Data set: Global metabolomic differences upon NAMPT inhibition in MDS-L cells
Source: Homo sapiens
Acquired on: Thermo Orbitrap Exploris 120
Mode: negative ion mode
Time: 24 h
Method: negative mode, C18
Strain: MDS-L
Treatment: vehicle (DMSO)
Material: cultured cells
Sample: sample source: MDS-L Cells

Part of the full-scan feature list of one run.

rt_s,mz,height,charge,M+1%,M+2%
40,662.539,4.8e5,-,-,-
40,414.736,4.2e5,-,-,-
40,284.775,3.0e6,-,-,-
40,282.778,1.8e6,-,-,-
40,286.772,1.8e6,-,-,-
40,294.824,1.7e6,-,-,-
40,108.902,1.1e6,-,-,-
40,342.733,1.1e6,-,-,-
40,288.769,6.8e5,-,-,-
40,296.822,6.7e5,-,-,-
40,110.899,6.3e5,-,-,-
40,368.757,4.2e5,-,-,-
40,292.845,9.5e6,-,-,-
40,215.033,8.8e6,-,-,-
40,290.848,7.0e6,-,-,-
40,278.830,6.9e6,-,-,-
40,276.833,5.6e6,-,-,-
40,294.842,4.4e6,-,-,-
40,234.887,3.5e6,-,-,-
40,280.827,3.2e6,-,-,-
40,89.024,3.2e6,-,-,-
40,232.890,3.1e6,-,-,-
40,372.851,2.5e6,-,-,-
40,350.804,2.4e6,-,-,-
40,220.871,2.4e6,-,-,-
40,360.833,2.0e6,-,-,-
40,218.874,2.0e6,-,-,-
40,352.801,1.9e6,-,-,-
40,358.836,1.8e6,-,-,-
40,336.788,1.4e6,-,-,-
40,286.862,1.3e6,-,-,-
40,146.983,1.2e6,-,-,-
40,376.845,1.2e6,-,-,-
40,306.077,1.2e6,-,-,-
40,236.884,1.1e6,-,-,-
40,174.931,1.1e6,-,-,-
40,296.839,8.0e5,-,-,-
40,374.830,7.8e5,-,-,-
40,376.828,5.6e5,-,-,-
40,328.059,5.6e5,-,-,-
40,102.957,1.4e7,-,-,-
40,316.890,5.1e6,-,-,-
40,104.954,5.0e6,-,-,-
40,314.893,4.7e6,-,-,-
40,302.874,4.0e6,-,-,-
40,300.877,3.8e6,-,-,-
40,256.934,3.6e6,-,-,-
40,396.896,2.8e6,-,-,-
40,398.893,2.6e6,-,-,-
40,258.931,2.1e6,-,-,-
40,242.918,1.9e6,-,-,-
40,384.877,1.8e6,-,-,-
40,382.880,1.7e6,-,-,-
40,244.916,1.5e6,-,-,-
40,478.899,1.2e6,-,-,-
40,310.906,9.7e5,-,-,-
40,400.890,9.0e5,-,-,-
40,538.854,8.8e5,-,-,-
40,466.880,8.4e5,-,-,-
40,524.839,7.4e5,-,-,-
40,536.857,7.2e5,-,-,-
40,368.865,7.0e5,-,-,-
40,596.813,6.8e5,-,-,-
40,654.772,6.6e5,-,-,-
40,522.842,6.3e5,-,-,-
40,386.874,5.1e5,-,-,-
40,412.870,4.1e5,-,-,-
41,338.937,5.8e6,1,8,64
41,324.922,3.6e6,-,-,-
41,406.925,2.7e6,1,9,72
41,326.919,2.5e6,-,-,-
41,258.913,1.6e6,-,-,-
41,480.896,1.3e6,-,-,-
41,184.960,1.1e6,-,-,-
41,244.898,1.1e6,-,-,-
41,392.909,9.6e5,-,-,-
41,252.947,9.2e5,-,-,-
41,464.883,8.1e5,-,-,-
41,562.899,8.0e5,-,-,-
41,312.903,7.5e5,-,-,-
41,546.886,7.4e5,-,-,-
41,398.875,7.4e5,-,-,-
41,548.884,7.2e5,-,-,-
41,474.912,6.7e5,-,-,-
41,394.906,6.6e5,-,-,-
41,688.845,6.4e5,-,-,-
41,702.861,6.1e5,-,-,-
41,342.931,6.1e5,-,-,-
41,630.886,5.7e5,-,-,-
41,700.864,5.6e5,-,-,-
41,336.947,5.5e5,-,-,-
41,354.911,5.3e5,-,-,-
41,424.934,5.2e5,-,-,-
41,686.848,4.4e5,-,-,-
41,112.986,3.9e6,-,-,-
41,334.951,1.7e6,-,-,-
41,416.954,1.3e6,-,-,-
41,490.925,1.1e6,-,-,-
41,114.056,8.2e5,-,-,-
41,196.059,7.2e5,-,-,-
41,644.902,5.9e5,-,-,-
41,344.979,5.9e5,-,-,-
41,436.914,5.8e5,-,-,-
41,431.972,4.8e5,-,-,-
41,116.973,3.2e7,1,2,34
41,266.963,3.8e6,1,7,35
41,420.940,3.8e6,1,11,77
41,198.976,2.5e6,-,-,-
41,502.944,2.1e6,1,13,60
41,218.103,1.8e6,-,-,-
41,488.928,1.5e6,-,-,-
41,340.916,1.4e6,-,-,-
41,432.966,1.3e6,-,-,-
41,560.902,1.1e6,-,-,-
41,194.989,8.6e5,-,-,-
41,408.904,7.3e5,-,-,-
41,642.905,6.9e5,-,-,-
41,652.934,6.2e5,-,-,-
41,281.982,5.9e5,-,-,-
41,734.937,4.4e5,-,-,-
41,710.893,4.2e5,-,-,-
41,628.889,4.1e5,-,-,-
41,600.921,4.0e5,-,-,-
41,662.963,4.0e5,-,-,-
41,348.966,5.4e6,1,9,33
41,212.090,4.3e6,1,7,-
41,130.087,2.9e6,-,-,-
41,276.992,2.2e6,-,-,-
41,198.075,2.2e6,-,-,-
41,440.998,2.2e6,1,15,-
41,188.046,1.9e6,-,-,-
41,570.931,1.1e6,-,-,-
41,376.097,1.0e6,-,-,-
41,363.985,9.7e5,-,-,-
41,292.011,9.5e5,-,-,-
41,294.093,9.4e5,-,-,-
41,498.957,9.3e5,-,-,-
41,666.950,8.5e5,1,21,-
41,180.067,8.2e5,-,-,-
41,129.056,8.2e5,-,-,-
41,458.100,7.4e5,-,-,-
41,444.084,7.3e5,-,-,-
41,254.926,7.2e5,-,-,-
41,572.928,6.4e5,-,-,-
41,260.910,6.0e5,-,-,-
41,190.043,6.0e5,-,-,-
41,100.934,5.5e5,-,-,-
41,556.915,5.3e5,-,-,-
41,726.905,5.2e5,-,-,-
41,527.991,5.2e5,-,-,-
41,418.950,5.0e5,-,-,-
41,336.930,4.3e5,-,-,-
41,572.910,4.2e5,-,-,-
41,400.872,4.1e5,-,-,-
41,506.901,4.0e5,-,-,-
42,96.970,1.1e7,-,-,-
42,358.995,3.1e6,1,9,-
42,512.972,2.5e6,1,16,30
42,350.945,1.6e6,-,-,-
42,239.077,1.5e6,-,-,-
42,164.957,1.5e6,-,-,-
42,432.948,1.3e6,-,-,-
42,164.072,5.4e5,-,-,-
42,130.944,4.0e5,-,-,-
42,178.973,4.0e6,-,-,-
42,209.004,3.4e6,-,-,-
42,260.976,2.5e6,-,-,-
42,268.942,2.1e6,-,-,-
42,676.978,8.8e5,1,21,39
42,504.923,8.5e5,-,-,-
42,580.960,6.5e5,-,-,-
42,624.965,5.1e5,-,-,-
42,446.943,5.0e5,-,-,-
42,127.001,2.4e7,1,3,1
42,362.982,1.1e7,-,-,-
42,291.007,1.1e7,-,-,-
42,280.979,8.8e6,-,-,-
42,444.985,7.8e6,1,12,34
42,526.988,4.8e6,-,-,-
42,364.979,3.8e6,-,-,-
42,364.961,3.2e6,1,10,-
42,282.976,2.8e6,-,-,-
42,446.964,2.2e6,1,10,-
42,584.947,1.5e6,1,15,74
42,690.994,1.4e6,1,23,35
42,528.985,1.3e6,-,-,-
42,422.920,1.3e6,-,-,-
42,200.973,9.3e5,-,-,-
42,542.962,8.9e5,-,-,-
42,378.956,8.8e5,-,-,-
42,460.959,8.8e5,-,-,-
42,514.951,7.6e5,-,-,-
42,307.027,6.6e5,-,-,-
42,668.947,6.3e5,-,-,-
42,586.926,5.7e5,-,-,-
42,490.907,5.2e5,-,-,-
42,748.952,4.9e5,-,-,-
42,298.932,4.8e5,-,-,-
42,124.002,4.5e5,-,-,-
42,724.908,4.4e5,-,-,-
